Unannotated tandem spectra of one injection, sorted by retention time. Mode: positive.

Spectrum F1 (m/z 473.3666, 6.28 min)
|Product m/z|relative abundance|
|---:|---:|
|80.040|0.33|
|82.022|0.36|
|99.049|0.40|
|102.046|0.32|
|118.068|0.46|
|133.081|0.33|
|155.085|0.33|
|204.050|0.40|
|204.184|0.46|
|227.143|0.34|
|299.734|0.35|
|382.991|0.33|
|471.283|1.00|
|471.388|0.33|

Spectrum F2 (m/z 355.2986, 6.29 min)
|Product m/z|relative abundance|
|---:|---:|
|114.132|0.79|
|117.074|0.68|
|125.093|0.75|
|133.106|0.74|
|146.103|0.68|
|151.111|0.90|
|175.153|0.72|
|185.137|1.00|
|187.147|0.68|
|213.087|0.79|
|214.133|0.72|
|217.080|0.72|
|317.329|0.68|
|325.253|0.72|

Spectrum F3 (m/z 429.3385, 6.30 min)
|Product m/z|relative abundance|
|---:|---:|
|147.049|0.75|
|149.133|0.88|
|158.128|0.77|
|173.129|0.82|
|174.078|1.00|
|184.809|0.94|
|207.049|0.77|
|241.189|0.75|
|248.134|0.83|
|261.169|0.75|
|280.164|0.88|
|326.678|0.83|
|392.041|0.75|
|406.276|0.89|

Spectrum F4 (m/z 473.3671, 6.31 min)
|Product m/z|relative abundance|
|---:|---:|
|95.086|0.98|
|110.064|0.61|
|146.103|0.57|
|149.130|0.62|
|157.100|0.70|
|187.112|0.73|
|187.150|1.00|
|201.122|0.84|
|243.175|0.56|
|254.160|0.56|
|254.975|0.61|
|261.143|0.56|
|471.237|0.59|
|471.308|0.62|

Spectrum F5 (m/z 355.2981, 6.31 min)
|Product m/z|relative abundance|
|---:|---:|
|47.062|0.63|
|104.057|0.69|
|107.081|1.00|
|123.046|0.76|
|153.137|0.82|
|155.043|0.69|
|163.113|0.72|
|168.142|0.65|
|171.097|0.59|
|193.119|0.68|
|213.096|0.59|
|226.087|0.65|
|253.127|0.65|
|255.213|0.59|

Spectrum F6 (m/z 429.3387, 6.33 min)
|Product m/z|relative abundance|
|---:|---:|
|49.023|0.78|
|52.045|0.72|
|107.081|0.68|
|109.102|0.74|
|117.076|0.80|
|131.063|0.71|
|149.101|0.78|
|155.087|0.74|
|169.108|0.86|
|222.999|0.68|
|299.712|0.80|
|332.088|1.00|
|370.137|0.72|
|371.033|0.86|

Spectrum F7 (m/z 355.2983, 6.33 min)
|Product m/z|relative abundance|
|---:|---:|
|105.067|0.69|
|121.066|0.80|
|140.997|0.90|
|154.083|0.88|
|158.071|0.71|
|199.064|0.78|
|211.109|0.67|
|255.156|0.78|
|267.190|0.76|
|268.202|0.82|
|273.145|1.00|
|299.165|0.73|
|301.264|0.74|
|338.244|0.69|

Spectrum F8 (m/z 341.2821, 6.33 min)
|Product m/z|relative abundance|
|---:|---:|
|65.027|0.46|
|105.031|1.00|
|109.094|0.38|
|129.072|0.46|
|142.076|0.39|
|161.130|0.39|
|163.074|0.76|
|225.131|0.37|
|249.219|0.43|
|263.242|0.38|
|269.164|0.45|
|293.681|0.37|
|322.251|0.35|
|339.166|0.35|

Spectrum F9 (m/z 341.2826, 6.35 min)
|Product m/z|relative abundance|
|---:|---:|
|95.084|0.43|
|105.006|0.37|
|105.032|1.00|
|128.068|0.49|
|144.982|0.40|
|145.097|0.34|
|152.012|0.50|
|156.154|0.40|
|159.117|0.42|
|201.097|0.45|
|229.080|0.39|
|259.093|0.36|
|296.321|0.44|
|298.296|0.53|

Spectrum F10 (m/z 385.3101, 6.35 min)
|Product m/z|relative abundance|
|---:|---:|
|109.061|0.97|
|133.103|0.86|
|145.011|1.00|
|145.101|0.78|
|193.957|0.73|
|201.016|0.89|
|207.180|0.73|
|233.089|0.79|
|262.185|0.73|
|283.094|0.73|
|333.702|0.73|
|341.301|0.98|
|356.421|0.92|
|365.704|0.75|

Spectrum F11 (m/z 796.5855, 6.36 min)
|Product m/z|relative abundance|
|---:|---:|
|125.095|0.61|
|147.077|0.56|
|184.070|0.58|
|267.151|0.63|
|318.186|0.57|
|325.201|0.57|
|345.217|0.57|
|351.245|0.69|
|355.283|0.71|
|457.215|0.57|
|472.272|0.88|
|493.281|0.57|
|553.338|0.77|
|793.540|1.00|

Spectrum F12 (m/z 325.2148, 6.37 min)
|Product m/z|relative abundance|
|---:|---:|
|47.983|0.37|
|93.078|0.43|
|110.976|0.47|
|134.108|0.66|
|135.116|0.42|
|137.149|0.47|
|155.035|0.54|
|157.105|0.41|
|175.147|0.45|
|183.075|0.60|
|231.059|0.51|
|253.054|0.40|
|269.140|1.00|
|274.050|0.52|

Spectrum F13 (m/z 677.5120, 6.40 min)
|Product m/z|relative abundance|
|---:|---:|
|105.069|0.32|
|135.116|0.22|
|171.100|0.22|
|184.071|0.39|
|211.089|0.22|
|277.140|0.28|
|325.198|1.00|
|326.202|0.28|
|376.246|0.89|
|377.242|0.23|
|505.322|0.23|
|674.437|0.28|
|675.410|0.28|
|675.445|0.57|

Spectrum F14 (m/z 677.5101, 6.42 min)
|Product m/z|relative abundance|
|---:|---:|
|184.076|0.15|
|331.185|0.08|
|335.244|0.07|
|349.267|0.07|
|351.249|1.00|
|352.253|0.31|
|353.168|0.08|
|361.235|0.08|
|365.145|0.09|
|377.225|0.11|
|489.306|0.08|
|673.490|0.07|
|674.452|0.09|
|675.439|0.15|

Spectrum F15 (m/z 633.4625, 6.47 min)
|Product m/z|relative abundance|
|---:|---:|
|111.083|0.61|
|133.069|0.48|
|149.096|0.55|
|260.170|0.47|
|317.170|1.00|
|349.227|0.59|
|391.246|0.48|
|410.132|0.72|
|417.259|0.49|
|504.838|0.52|
|630.241|0.50|
|631.252|0.88|
|631.350|0.58|
|631.415|0.87|

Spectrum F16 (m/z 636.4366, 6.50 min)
|Product m/z|relative abundance|
|---:|---:|
|161.095|0.11|
|231.168|0.13|
|317.173|0.11|
|321.240|0.28|
|323.259|0.11|
|339.247|0.10|
|417.251|0.13|
|451.341|0.11|
|522.409|0.12|
|633.324|1.00|
|633.426|0.34|
|634.325|0.37|
|634.414|0.23|
|634.437|0.28|

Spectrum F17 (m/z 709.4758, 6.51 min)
|Product m/z|relative abundance|
|---:|---:|
|118.072|0.11|
|139.112|0.12|
|365.134|0.10|
|423.267|0.16|
|428.406|0.10|
|429.687|0.11|
|437.223|0.14|
|521.320|0.12|
|521.355|0.12|
|528.413|0.11|
|529.413|0.13|
|529.440|0.19|
|535.322|0.11|
|707.492|1.00|

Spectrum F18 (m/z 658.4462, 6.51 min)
|Product m/z|relative abundance|
|---:|---:|
|121.062|0.22|
|167.107|0.24|
|193.121|0.27|
|227.135|0.23|
|271.157|0.26|
|313.272|0.23|
|339.250|1.00|
|340.253|0.30|
|407.294|0.23|
|433.254|0.24|
|449.302|0.35|
|473.378|0.25|
|655.426|0.37|
|656.429|0.28|

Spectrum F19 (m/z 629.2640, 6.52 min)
|Product m/z|relative abundance|
|---:|---:|
|109.103|0.47|
|167.107|0.48|
|177.160|0.40|
|203.141|0.43|
|261.108|0.74|
|262.107|0.49|
|317.171|0.78|
|409.123|0.88|
|410.137|0.58|
|425.318|0.47|
|471.309|0.41|
|507.197|1.00|
|513.368|0.79|
|627.423|0.53|

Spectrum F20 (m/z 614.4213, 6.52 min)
|Product m/z|relative abundance|
|---:|---:|
|149.094|0.47|
|205.119|0.60|
|245.145|0.46|
|265.171|0.57|
|292.159|0.45|
|300.108|0.44|
|355.276|0.96|
|365.203|0.46|
|435.286|0.42|
|439.337|0.48|
|531.386|0.50|
|543.343|0.50|
|611.418|1.00|
|612.416|0.72|

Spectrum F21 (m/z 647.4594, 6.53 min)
|Product m/z|relative abundance|
|---:|---:|
|147.119|0.45|
|158.101|0.44|
|184.075|0.81|
|199.138|0.48|
|227.131|0.48|
|261.156|0.47|
|317.175|0.63|
|333.207|0.45|
|363.211|0.44|
|439.351|0.45|
|585.390|0.50|
|614.374|0.48|
|645.406|1.00|
|645.538|0.55|

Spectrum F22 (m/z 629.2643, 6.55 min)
|Product m/z|relative abundance|
|---:|---:|
|105.035|0.15|
|109.103|0.15|
|145.098|0.17|
|163.075|0.27|
|261.110|1.00|
|262.118|0.16|
|317.171|0.28|
|336.224|0.16|
|388.247|0.18|
|409.124|0.74|
|410.130|0.26|
|507.196|0.36|
|626.322|0.15|
|627.412|0.25|

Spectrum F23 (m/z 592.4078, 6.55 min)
|Product m/z|relative abundance|
|---:|---:|
|124.032|0.25|
|197.074|0.27|
|267.152|0.42|
|279.190|0.33|
|311.253|0.34|
|317.172|0.28|
|372.248|0.25|
|551.336|0.70|
|552.331|0.46|
|553.344|0.30|
|554.353|0.30|
|589.329|0.40|
|589.391|1.00|
|590.380|0.38|

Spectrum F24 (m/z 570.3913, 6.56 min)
|Product m/z|relative abundance|
|---:|---:|
|111.078|0.37|
|169.105|0.39|
|201.145|0.52|
|214.124|0.34|
|238.220|0.36|
|291.127|0.41|
|317.205|0.52|
|417.292|0.39|
|432.337|0.37|
|551.356|0.61|
|567.381|1.00|
|567.461|0.43|
|567.854|0.50|
|568.388|0.64|

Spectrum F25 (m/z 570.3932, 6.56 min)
|Product m/z|relative abundance|
|---:|---:|
|135.079|0.32|
|178.120|0.31|
|267.154|0.35|
|301.169|0.39|
|302.165|0.34|
|321.244|0.49|
|328.221|0.31|
|381.291|0.40|
|383.306|0.30|
|423.289|0.31|
|516.364|0.31|
|567.385|1.00|
|568.335|0.87|
|568.385|0.67|

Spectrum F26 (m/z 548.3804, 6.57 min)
|Product m/z|relative abundance|
|---:|---:|
|51.003|0.19|
|159.120|0.21|
|250.196|0.19|
|251.125|0.25|
|267.120|0.22|
|267.162|0.24|
|308.217|0.19|
|329.212|0.31|
|386.724|0.20|
|530.367|0.19|
|545.341|1.00|
|545.404|0.50|
|546.345|0.98|
|546.402|0.27|

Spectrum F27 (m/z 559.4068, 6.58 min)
|Product m/z|relative abundance|
|---:|---:|
|121.064|0.79|
|165.093|0.49|
|166.062|0.53|
|169.074|0.52|
|175.118|0.52|
|184.074|0.46|
|203.103|0.49|
|215.141|0.46|
|227.122|0.58|
|228.124|0.47|
|263.233|0.49|
|311.258|0.86|
|526.336|0.50|
|557.358|1.00|

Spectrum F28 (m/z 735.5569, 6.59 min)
|Product m/z|relative abundance|
|---:|---:|
|97.023|0.30|
|109.100|0.45|
|173.129|0.43|
|195.097|0.34|
|292.088|0.45|
|309.171|0.35|
|311.248|0.39|
|439.230|0.34|
|547.365|0.38|
|561.326|0.34|
|594.401|0.43|
|717.529|0.35|
|732.477|0.42|
|733.470|1.00|

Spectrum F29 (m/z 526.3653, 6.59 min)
|Product m/z|relative abundance|
|---:|---:|
|189.159|0.53|
|203.161|0.50|
|267.161|0.58|
|319.198|0.49|
|329.217|0.64|
|385.204|0.52|
|451.313|0.52|
|483.350|0.50|
|518.843|0.49|
|523.309|0.66|
|523.349|1.00|
|523.398|0.59|
|524.332|0.77|
|524.367|0.74|

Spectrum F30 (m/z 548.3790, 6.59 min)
|Product m/z|relative abundance|
|---:|---:|
|134.062|0.17|
|143.142|0.15|
|207.103|0.15|
|227.130|0.19|
|261.104|0.20|
|267.117|0.19|
|279.234|0.15|
|312.262|0.22|
|329.210|0.18|
|482.339|0.20|
|531.350|0.19|
|545.344|0.83|
|545.414|0.17|
|546.345|1.00|

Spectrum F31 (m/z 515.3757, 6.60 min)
|Product m/z|relative abundance|
|---:|---:|
|217.147|0.14|
|221.114|0.13|
|245.134|0.12|
|287.148|0.22|
|327.289|0.14|
|333.186|0.17|
|368.307|0.14|
|397.265|0.21|
|401.269|0.13|
|439.278|0.12|
|439.320|0.13|
|455.304|0.12|
|497.329|0.21|
|513.353|1.00|

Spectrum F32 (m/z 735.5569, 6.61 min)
|Product m/z|relative abundance|
|---:|---:|
|123.083|0.37|
|171.101|0.37|
|184.070|0.39|
|249.112|0.24|
|365.244|0.25|
|375.208|0.26|
|393.290|0.27|
|437.208|0.53|
|547.356|0.22|
|619.349|0.24|
|717.423|0.27|
|731.460|0.22|
|732.443|0.55|
|733.467|1.00|

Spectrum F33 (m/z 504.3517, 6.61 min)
|Product m/z|relative abundance|
|---:|---:|
|97.031|0.51|
|132.100|0.49|
|192.070|0.53|
|233.112|1.00|
|234.119|0.97|
|287.255|0.53|
|293.216|0.93|
|321.982|0.49|
|350.283|0.53|
|435.311|0.55|
|489.365|0.64|
|501.361|0.57|
|501.392|0.55|
|502.374|0.96|

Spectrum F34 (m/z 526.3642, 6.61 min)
|Product m/z|relative abundance|
|---:|---:|
|95.082|0.55|
|135.116|0.54|
|151.112|0.52|
|199.114|0.46|
|227.128|0.62|
|233.077|0.63|
|261.146|0.53|
|387.253|0.87|
|467.310|0.50|
|491.364|0.53|
|509.335|0.53|
|509.370|0.52|
|524.318|0.46|
|524.365|1.00|

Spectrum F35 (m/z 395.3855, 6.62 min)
|Product m/z|relative abundance|
|---:|---:|
|105.071|0.29|
|107.088|0.21|
|117.070|0.28|
|118.073|0.15|
|119.083|0.17|
|131.089|0.29|
|133.099|0.16|
|145.101|1.00|
|147.116|0.27|
|159.115|0.46|
|173.131|0.29|
|199.148|0.25|
|213.163|0.26|
|267.162|0.16|

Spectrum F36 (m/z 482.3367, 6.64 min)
|Product m/z|relative abundance|
|---:|---:|
|141.061|0.39|
|145.104|0.33|
|147.122|0.36|
|175.144|0.39|
|187.146|0.53|
|215.182|0.43|
|227.062|0.35|
|269.225|0.47|
|275.210|0.46|
|449.344|0.35|
|468.188|0.38|
|479.316|0.52|
|479.326|1.00|
|480.338|0.39|

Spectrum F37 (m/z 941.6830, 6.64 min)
|Product m/z|relative abundance|
|---:|---:|
|153.100|0.74|
|184.076|0.68|
|247.135|0.56|
|449.274|0.56|
|461.321|0.58|
|471.297|0.68|
|489.306|0.61|
|503.329|0.57|
|511.263|0.63|
|557.312|0.68|
|595.351|0.64|
|691.476|0.65|
|937.576|1.00|
|939.581|0.91|

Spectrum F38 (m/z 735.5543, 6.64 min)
|Product m/z|relative abundance|
|---:|---:|
|161.135|0.41|
|227.130|0.51|
|337.233|0.45|
|392.247|0.46|
|435.225|0.54|
|545.340|0.53|
|547.364|0.59|
|548.358|0.41|
|579.331|0.40|
|716.474|0.44|
|717.470|0.41|
|720.467|0.46|
|733.456|0.97|
|733.475|1.00|

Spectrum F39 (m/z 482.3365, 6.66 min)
|Product m/z|relative abundance|
|---:|---:|
|102.068|0.54|
|105.072|0.47|
|129.065|0.71|
|183.007|0.52|
|191.186|0.99|
|196.140|0.52|
|197.074|0.47|
|204.141|0.51|
|207.043|0.53|
|215.129|0.49|
|253.019|0.48|
|313.274|0.49|
|479.348|0.79|
|480.336|1.00|

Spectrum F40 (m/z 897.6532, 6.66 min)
|Product m/z|relative abundance|
|---:|---:|
|137.100|0.45|
|227.104|0.57|
|427.210|1.00|
|431.246|0.49|
|439.260|0.44|
|485.335|0.49|
|494.291|0.42|
|497.365|0.43|
|519.196|0.46|
|561.366|0.53|
|569.291|0.53|
|671.421|0.42|
|727.390|0.44|
|895.558|0.57|

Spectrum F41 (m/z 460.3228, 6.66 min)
|Product m/z|relative abundance|
|---:|---:|
|109.098|0.59|
|135.121|0.70|
|151.081|0.62|
|151.152|0.59|
|162.134|1.00|
|187.144|0.65|
|286.241|0.60|
|413.199|0.65|
|414.347|0.63|
|426.334|0.93|
|441.320|0.95|
|457.287|0.65|
|458.293|0.83|
|458.373|0.94|

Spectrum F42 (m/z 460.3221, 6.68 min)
|Product m/z|relative abundance|
|---:|---:|
|106.077|0.62|
|149.094|0.56|
|165.062|0.58|
|185.128|0.64|
|214.110|0.70|
|231.125|0.84|
|251.172|0.58|
|285.240|0.92|
|287.214|0.66|
|389.325|0.57|
|457.287|0.60|
|458.264|0.54|
|458.302|1.00|
|458.805|0.58|

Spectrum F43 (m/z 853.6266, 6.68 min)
|Product m/z|relative abundance|
|---:|---:|
|145.103|0.49|
|179.090|0.48|
|184.073|0.68|
|223.103|0.53|
|251.153|0.52|
|423.194|0.59|
|453.254|0.62|
|525.304|0.56|
|548.261|0.51|
|663.350|0.53|
|807.991|0.55|
|808.054|0.54|
|851.491|0.97|
|851.550|1.00|

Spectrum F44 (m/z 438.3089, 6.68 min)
|Product m/z|relative abundance|
|---:|---:|
|109.100|1.00|
|121.102|0.67|
|123.116|0.97|
|151.111|0.57|
|161.143|0.59|
|171.141|0.55|
|187.147|0.63|
|275.197|0.64|
|301.091|0.56|
|400.273|0.62|
|435.235|0.81|
|435.271|0.83|
|435.317|0.98|
|436.315|0.88|

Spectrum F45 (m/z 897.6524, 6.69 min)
|Product m/z|relative abundance|
|---:|---:|
|189.093|0.41|
|214.084|0.40|
|392.250|0.34|
|427.212|0.42|
|428.212|0.36|
|673.455|0.46|
|698.454|0.34|
|724.529|0.36|
|893.614|0.50|
|894.505|0.37|
|894.545|0.39|
|894.629|0.98|
|895.542|0.59|
|895.630|1.00|

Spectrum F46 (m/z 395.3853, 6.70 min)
|Product m/z|relative abundance|
|---:|---:|
|91.055|0.34|
|105.069|0.95|
|115.056|0.39|
|117.069|0.37|
|119.085|0.36|
|129.068|0.24|
|130.085|0.25|
|131.085|0.51|
|144.094|0.25|
|145.100|0.37|
|147.116|0.24|
|157.100|0.29|
|159.117|1.00|
|173.132|0.30|

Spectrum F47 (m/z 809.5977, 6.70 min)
|Product m/z|relative abundance|
|---:|---:|
|184.075|1.00|
|201.123|0.59|
|262.092|0.42|
|319.202|0.47|
|359.242|0.40|
|497.355|0.39|
|563.366|0.45|
|565.360|0.39|
|805.497|0.47|
|806.516|0.84|
|806.604|0.41|
|807.496|0.62|
|807.522|0.72|
|807.609|0.51|

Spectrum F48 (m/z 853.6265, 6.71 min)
|Product m/z|relative abundance|
|---:|---:|
|96.085|0.66|
|281.147|0.66|
|350.208|0.72|
|375.250|0.77|
|389.289|0.82|
|501.346|0.77|
|517.358|0.77|
|670.780|0.67|
|697.482|0.85|
|723.421|0.74|
|787.476|0.68|
|850.509|1.00|
|851.526|0.83|
|851.582|0.70|

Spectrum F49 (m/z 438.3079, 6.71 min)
|Product m/z|relative abundance|
|---:|---:|
|121.099|0.73|
|135.119|0.79|
|147.101|0.82|
|192.147|0.82|
|197.108|0.82|
|218.126|0.73|
|300.208|0.78|
|301.170|0.77|
|305.236|0.77|
|327.116|0.78|
|335.689|0.84|
|423.362|0.78|
|435.264|0.77|
|435.310|1.00|

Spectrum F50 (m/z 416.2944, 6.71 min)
|Product m/z|relative abundance|
|---:|---:|
|111.114|0.89|
|124.120|0.79|
|153.058|0.95|
|179.140|0.92|
|190.080|0.79|
|211.140|0.83|
|245.132|0.89|
|279.156|0.83|
|295.052|0.92|
|297.247|0.81|
|371.349|0.87|
|397.332|0.89|
|399.314|1.00|
|413.762|0.87|

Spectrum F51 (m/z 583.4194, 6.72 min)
|Product m/z|relative abundance|
|---:|---:|
|135.116|0.39|
|148.088|0.24|
|190.176|0.23|
|196.856|0.23|
|211.097|0.71|
|212.107|0.34|
|227.128|0.34|
|245.238|0.23|
|256.262|0.37|
|298.134|0.24|
|423.340|0.32|
|580.434|0.29|
|581.366|1.00|
|581.383|0.76|

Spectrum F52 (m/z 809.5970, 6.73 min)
|Product m/z|relative abundance|
|---:|---:|
|65.006|0.27|
|95.090|0.27|
|107.087|0.27|
|109.102|0.37|
|137.095|0.26|
|163.107|0.33|
|184.072|1.00|
|224.141|0.26|
|295.156|0.27|
|339.170|0.27|
|479.333|0.30|
|511.335|0.30|
|628.378|0.28|
|807.496|0.44|

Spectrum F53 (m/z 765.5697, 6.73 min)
|Product m/z|relative abundance|
|---:|---:|
|123.083|0.52|
|123.118|0.47|
|133.107|0.48|
|204.072|0.43|
|263.165|0.39|
|435.298|0.40|
|439.320|0.52|
|579.388|0.45|
|647.412|0.45|
|673.455|0.40|
|761.469|0.51|
|763.473|1.00|
|763.497|0.74|
|763.568|0.49|

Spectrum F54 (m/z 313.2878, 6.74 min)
|Product m/z|relative abundance|
|---:|---:|
|91.053|0.15|
|92.030|0.14|
|103.057|0.15|
|107.045|0.14|
|118.078|0.28|
|120.970|0.17|
|128.088|0.13|
|135.046|0.38|
|146.071|0.45|
|150.068|0.31|
|161.096|1.00|
|162.101|0.22|
|163.100|0.17|
|174.984|0.15|

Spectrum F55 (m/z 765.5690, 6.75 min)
|Product m/z|relative abundance|
|---:|---:|
|279.166|0.75|
|280.277|0.68|
|339.178|0.74|
|378.172|0.72|
|441.335|0.73|
|487.307|0.86|
|523.319|0.67|
|566.201|0.69|
|581.414|0.73|
|614.321|0.73|
|745.476|0.81|
|761.470|0.68|
|763.488|0.92|
|763.533|1.00|

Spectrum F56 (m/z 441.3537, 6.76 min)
|Product m/z|relative abundance|
|---:|---:|
|99.043|0.55|
|115.056|0.52|
|129.073|0.50|
|150.964|0.48|
|155.082|0.46|
|171.110|0.64|
|173.128|0.64|
|189.091|0.50|
|196.120|0.45|
|211.148|0.61|
|267.180|1.00|
|285.178|0.64|
|408.332|0.53|
|425.345|0.75|

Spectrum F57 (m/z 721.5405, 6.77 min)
|Product m/z|relative abundance|
|---:|---:|
|107.086|0.90|
|109.107|0.39|
|129.053|0.37|
|191.109|0.62|
|227.134|0.48|
|465.293|0.45|
|465.336|0.83|
|533.344|0.40|
|549.370|0.38|
|719.247|0.45|
|719.460|1.00|

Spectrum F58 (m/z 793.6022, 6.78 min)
|Product m/z|relative abundance|
|---:|---:|
|184.072|0.50|
|283.019|1.00|
|461.240|0.62|
|463.326|0.59|
|465.326|0.69|
|503.332|0.56|
|511.345|0.50|
|533.381|0.65|
|721.514|0.59|
|722.504|0.63|
|723.507|0.49|
|790.546|0.74|
|791.499|0.98|
|791.563|0.48|

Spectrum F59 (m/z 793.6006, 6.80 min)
|Product m/z|relative abundance|
|---:|---:|
|111.077|0.20|
|145.100|0.25|
|219.106|0.22|
|283.015|0.27|
|293.167|0.30|
|331.186|0.24|
|331.217|0.25|
|363.229|0.23|
|415.271|0.21|
|433.239|0.21|
|465.337|1.00|
|466.330|0.30|
|677.413|0.20|
|791.508|0.49|

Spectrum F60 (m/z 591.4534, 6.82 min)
|Product m/z|relative abundance|
|---:|---:|
|107.047|0.05|
|107.085|0.04|
|121.105|0.03|
|135.116|0.03|
|157.102|0.05|
|161.093|0.03|
|173.132|0.03|
|201.126|0.03|
|317.173|0.04|
|393.347|0.04|
|411.361|1.00|
|412.365|0.40|
|413.366|0.04|
|589.429|0.85|

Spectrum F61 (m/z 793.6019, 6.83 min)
|Product m/z|relative abundance|
|---:|---:|
|109.098|0.29|
|145.100|0.31|
|177.092|0.26|
|287.137|0.25|
|437.280|0.29|
|439.316|0.29|
|463.310|0.36|
|465.335|1.00|
|471.232|0.42|
|505.328|0.38|
|578.402|0.26|
|681.470|0.27|
|791.526|0.51|
|791.538|0.73|

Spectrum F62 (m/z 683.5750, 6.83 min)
|Product m/z|relative abundance|
|---:|---:|
|207.215|0.10|
|319.228|0.08|
|353.266|1.00|
|354.274|0.08|
|355.273|0.10|
|360.234|0.08|
|384.195|0.08|
|412.201|0.08|
|419.315|0.08|
|495.353|0.11|
|497.309|0.08|
|613.412|0.09|
|680.469|0.19|
|681.436|0.18|

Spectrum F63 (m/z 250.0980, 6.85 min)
|Product m/z|relative abundance|
|---:|---:|
|92.010|0.07|
|151.054|0.17|
|153.077|0.11|
|176.063|0.60|
|177.068|0.43|
|178.075|0.31|
|179.080|0.19|
|189.176|0.07|
|201.056|0.08|
|202.062|0.09|
|203.072|1.00|
|204.080|0.80|
|205.084|0.13|
|232.075|0.33|

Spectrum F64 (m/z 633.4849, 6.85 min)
|Product m/z|relative abundance|
|---:|---:|
|143.912|0.34|
|174.161|0.28|
|252.182|0.28|
|272.121|0.32|
|301.060|0.31|
|321.130|0.30|
|333.169|0.50|
|351.169|0.41|
|361.235|0.28|
|437.351|0.29|
|475.325|0.38|
|617.529|0.32|
|630.438|0.30|
|631.419|1.00|

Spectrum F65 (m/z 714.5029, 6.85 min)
|Product m/z|relative abundance|
|---:|---:|
|232.076|0.37|
|272.060|0.28|
|350.277|0.48|
|351.276|0.30|
|353.262|1.00|
|354.275|0.27|
|355.261|0.58|
|356.258|0.33|
|357.285|0.32|
|384.190|0.82|
|385.195|0.74|
|401.235|0.39|
|711.444|0.32|
|712.428|0.33|

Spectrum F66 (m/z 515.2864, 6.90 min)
|Product m/z|relative abundance|
|---:|---:|
|142.939|0.40|
|150.098|0.26|
|249.143|0.39|
|279.166|0.26|
|313.281|0.29|
|331.182|0.30|
|385.241|0.34|
|395.310|0.36|
|397.268|0.75|
|398.269|0.55|
|435.306|0.35|
|439.281|0.42|
|455.304|0.47|
|513.353|1.00|

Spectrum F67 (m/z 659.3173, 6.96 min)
|Product m/z|relative abundance|
|---:|---:|
|123.086|0.49|
|133.133|0.50|
|185.020|0.50|
|212.093|0.48|
|224.099|0.53|
|228.160|0.50|
|271.174|0.52|
|361.183|0.75|
|368.314|0.63|
|390.212|0.53|
|407.210|0.49|
|469.399|0.64|
|476.357|0.57|
|657.452|1.00|

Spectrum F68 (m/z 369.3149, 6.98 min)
|Product m/z|relative abundance|
|---:|---:|
|94.061|0.79|
|142.992|0.79|
|143.133|0.98|
|152.979|0.98|
|170.969|0.96|
|184.985|0.72|
|186.848|0.87|
|219.182|1.00|
|253.022|0.94|
|288.132|0.66|
|299.194|0.64|
|299.227|0.81|
|313.307|0.94|
|361.182|0.77|

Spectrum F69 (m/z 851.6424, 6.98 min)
|Product m/z|relative abundance|
|---:|---:|
|223.130|0.41|
|233.113|0.43|
|268.127|0.42|
|390.252|0.37|
|391.207|0.44|
|463.306|0.38|
|668.352|0.41|
|780.439|0.37|
|807.998|0.48|
|835.464|0.39|
|847.504|0.46|
|848.524|0.49|
|849.547|1.00|
|849.567|0.89|

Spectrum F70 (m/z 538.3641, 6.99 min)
|Product m/z|relative abundance|
|---:|---:|
|95.083|0.35|
|139.075|0.57|
|171.105|0.37|
|177.127|0.36|
|178.073|0.37|
|313.275|0.35|
|407.303|0.44|
|475.331|0.50|
|535.307|0.49|
|535.366|1.00|
|535.432|0.48|
|536.318|0.93|
|536.356|0.73|
|536.407|0.45|

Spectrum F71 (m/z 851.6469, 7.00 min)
|Product m/z|relative abundance|
|---:|---:|
|93.076|0.39|
|109.100|0.67|
|265.140|0.50|
|349.210|0.43|
|389.250|0.51|
|417.292|0.43|
|448.296|0.40|
|521.344|0.41|
|601.422|0.38|
|649.448|0.43|
|807.994|1.00|
|829.519|0.49|
|848.972|0.42|
|849.521|0.43|

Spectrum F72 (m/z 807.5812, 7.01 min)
|Product m/z|relative abundance|
|---:|---:|
|184.072|0.34|
|193.127|0.24|
|249.118|0.32|
|491.312|0.28|
|505.339|0.35|
|507.305|0.28|
|509.327|0.32|
|593.882|0.25|
|651.428|0.28|
|803.470|0.30|
|804.469|0.29|
|804.503|0.25|
|805.505|1.00|
|805.562|0.49|

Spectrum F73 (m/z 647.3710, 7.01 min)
|Product m/z|relative abundance|
|---:|---:|
|95.049|0.24|
|142.943|0.31|
|177.113|0.23|
|190.014|0.23|
|265.100|0.30|
|289.171|0.22|
|337.232|0.35|
|347.214|0.23|
|458.315|0.20|
|527.391|1.00|
|528.393|0.31|
|543.378|0.21|
|644.441|0.36|
|645.431|0.78|

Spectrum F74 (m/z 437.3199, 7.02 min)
|Product m/z|relative abundance|
|---:|---:|
|123.118|0.32|
|135.042|0.34|
|163.146|0.32|
|189.127|0.35|
|193.193|0.35|
|242.868|0.34|
|252.886|0.33|
|263.236|0.33|
|293.289|0.65|
|300.298|0.33|
|367.279|0.52|
|434.300|0.32|
|435.233|0.37|
|435.284|1.00|

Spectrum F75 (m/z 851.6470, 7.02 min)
|Product m/z|relative abundance|
|---:|---:|
|107.084|0.61|
|135.085|0.44|
|245.933|0.48|
|331.208|0.45|
|389.251|0.44|
|427.201|0.44|
|451.296|0.44|
|453.288|0.49|
|599.389|0.53|
|621.427|0.51|
|708.433|0.49|
|780.558|0.51|
|847.533|0.49|
|849.562|1.00|

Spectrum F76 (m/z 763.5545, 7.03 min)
|Product m/z|relative abundance|
|---:|---:|
|184.078|0.72|
|211.088|0.50|
|238.134|0.54|
|249.143|0.79|
|367.210|0.69|
|433.230|0.56|
|447.283|0.81|
|530.357|0.64|
|691.366|0.55|
|717.514|0.74|
|745.506|0.58|
|761.466|1.00|
|761.486|0.62|
|761.509|0.98|

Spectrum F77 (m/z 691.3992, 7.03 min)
|Product m/z|relative abundance|
|---:|---:|
|149.132|0.23|
|153.091|0.26|
|184.072|0.26|
|193.096|0.24|
|200.103|0.27|
|239.091|0.28|
|287.145|0.24|
|317.176|0.27|
|375.215|0.27|
|571.415|0.75|
|572.424|0.24|
|573.426|0.23|
|688.487|0.28|
|689.451|1.00|

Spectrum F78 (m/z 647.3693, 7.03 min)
|Product m/z|relative abundance|
|---:|---:|
|107.006|0.30|
|121.101|0.25|
|135.079|0.29|
|142.938|0.34|
|176.114|0.30|
|195.056|0.26|
|333.167|0.28|
|335.216|0.30|
|347.258|0.27|
|527.387|0.57|
|529.353|0.28|
|567.376|0.25|
|645.420|1.00|
|645.499|0.30|

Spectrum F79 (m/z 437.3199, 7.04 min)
|Product m/z|relative abundance|
|---:|---:|
|125.095|0.50|
|135.114|0.53|
|146.926|0.61|
|165.087|0.50|
|192.108|0.51|
|195.116|0.47|
|196.076|0.49|
|223.201|0.72|
|265.195|0.50|
|292.084|0.53|
|293.272|0.48|
|320.187|0.52|
|368.158|0.51|
|435.300|1.00|

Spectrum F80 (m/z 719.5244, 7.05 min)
|Product m/z|relative abundance|
|---:|---:|
|107.103|0.37|
|123.116|0.46|
|159.116|0.41|
|163.111|0.34|
|225.119|0.35|
|261.143|0.47|
|395.230|0.48|
|419.241|0.34|
|463.248|0.69|
|491.320|0.36|
|645.477|0.35|
|715.467|0.41|
|717.475|1.00|
|717.562|0.47|

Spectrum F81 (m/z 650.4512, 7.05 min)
|Product m/z|relative abundance|
|---:|---:|
|205.079|0.26|
|265.139|0.22|
|283.259|0.29|
|325.209|0.24|
|325.262|0.22|
|336.254|0.20|
|337.109|0.23|
|349.156|0.20|
|646.440|0.25|
|647.339|1.00|
|647.405|0.48|
|647.447|0.72|
|648.342|0.99|
|648.425|0.35|

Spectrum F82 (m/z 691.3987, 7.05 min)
|Product m/z|relative abundance|
|---:|---:|
|233.071|0.25|
|239.096|0.31|
|275.134|0.19|
|347.253|0.23|
|361.223|0.20|
|365.132|0.44|
|389.207|0.21|
|391.253|0.19|
|571.419|0.51|
|572.422|0.26|
|628.397|0.24|
|687.421|0.21|
|688.457|0.21|
|689.478|1.00|

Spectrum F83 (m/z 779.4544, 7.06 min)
|Product m/z|relative abundance|
|---:|---:|
|121.074|0.38|
|151.037|0.60|
|171.105|0.41|
|184.073|1.00|
|223.094|0.40|
|228.809|0.39|
|283.120|0.36|
|435.303|0.40|
|615.440|0.53|
|659.468|0.81|
|660.476|0.48|
|775.580|0.43|
|777.516|0.69|
|777.902|0.37|

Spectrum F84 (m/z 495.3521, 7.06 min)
|Product m/z|relative abundance|
|---:|---:|
|123.046|0.28|
|129.071|0.27|
|267.154|0.31|
|336.188|0.27|
|341.683|0.28|
|381.278|1.00|
|382.276|0.43|
|384.326|0.28|
|423.295|0.33|
|424.298|0.42|
|449.287|0.34|
|452.877|0.29|
|493.346|0.52|
|493.416|0.28|

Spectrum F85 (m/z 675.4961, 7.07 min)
|Product m/z|relative abundance|
|---:|---:|
|121.099|0.34|
|182.099|0.25|
|254.171|0.27|
|259.204|0.38|
|319.194|0.31|
|333.170|0.39|
|347.261|0.31|
|363.178|0.32|
|419.222|1.00|
|420.229|0.27|
|619.428|0.28|
|641.441|0.26|
|672.431|0.62|
|673.442|0.68|

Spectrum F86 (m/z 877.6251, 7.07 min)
|Product m/z|relative abundance|
|---:|---:|
|100.916|0.57|
|215.190|0.56|
|313.206|0.59|
|410.253|0.58|
|477.339|0.58|
|519.311|0.57|
|523.352|0.68|
|557.345|0.83|
|650.412|0.63|
|705.473|0.60|
|719.473|0.57|
|874.593|0.82|
|875.462|0.70|
|875.575|1.00|

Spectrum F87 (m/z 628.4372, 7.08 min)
|Product m/z|relative abundance|
|---:|---:|
|175.131|0.46|
|257.110|0.40|
|347.257|0.99|
|389.249|0.58|
|419.322|0.46|
|424.314|0.41|
|469.329|0.50|
|473.326|0.44|
|485.308|0.45|
|504.360|0.50|
|559.398|0.40|
|625.417|0.65|
|626.306|0.52|
|626.454|1.00|

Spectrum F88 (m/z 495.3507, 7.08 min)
|Product m/z|relative abundance|
|---:|---:|
|55.998|0.60|
|119.085|0.57|
|147.121|0.57|
|149.050|0.57|
|173.074|0.89|
|175.149|1.00|
|189.166|0.99|
|190.903|0.56|
|191.034|0.60|
|191.175|0.57|
|205.188|0.57|
|381.269|0.71|
|424.295|0.72|
|493.347|0.94|

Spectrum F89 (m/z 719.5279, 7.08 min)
|Product m/z|relative abundance|
|---:|---:|
|197.088|0.32|
|321.251|0.34|
|361.203|0.56|
|391.214|0.32|
|397.275|0.32|
|419.232|0.40|
|420.258|0.34|
|463.239|0.37|
|463.272|0.31|
|603.432|0.32|
|651.469|0.43|
|715.451|0.31|
|717.483|1.00|
|717.497|0.93|

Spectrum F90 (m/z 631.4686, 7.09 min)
|Product m/z|relative abundance|
|---:|---:|
|245.146|0.28|
|313.259|0.33|
|317.174|0.27|
|333.169|0.29|
|375.193|0.57|
|376.199|0.54|
|389.250|0.36|
|447.288|0.50|
|495.928|0.25|
|527.923|0.27|
|628.413|0.36|
|628.912|0.56|
|629.419|1.00|
|629.895|0.26|

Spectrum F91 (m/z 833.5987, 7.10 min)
|Product m/z|relative abundance|
|---:|---:|
|173.142|0.44|
|184.072|0.65|
|185.076|1.00|
|279.239|0.41|
|335.153|0.45|
|391.191|0.40|
|465.332|0.49|
|497.346|0.44|
|507.321|0.51|
|581.373|0.42|
|681.412|0.43|
|830.534|0.50|
|830.642|0.41|
|831.554|0.70|

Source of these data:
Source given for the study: LapTop
Instrument: maXis
Study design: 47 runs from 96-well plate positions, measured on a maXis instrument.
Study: LapTop v2
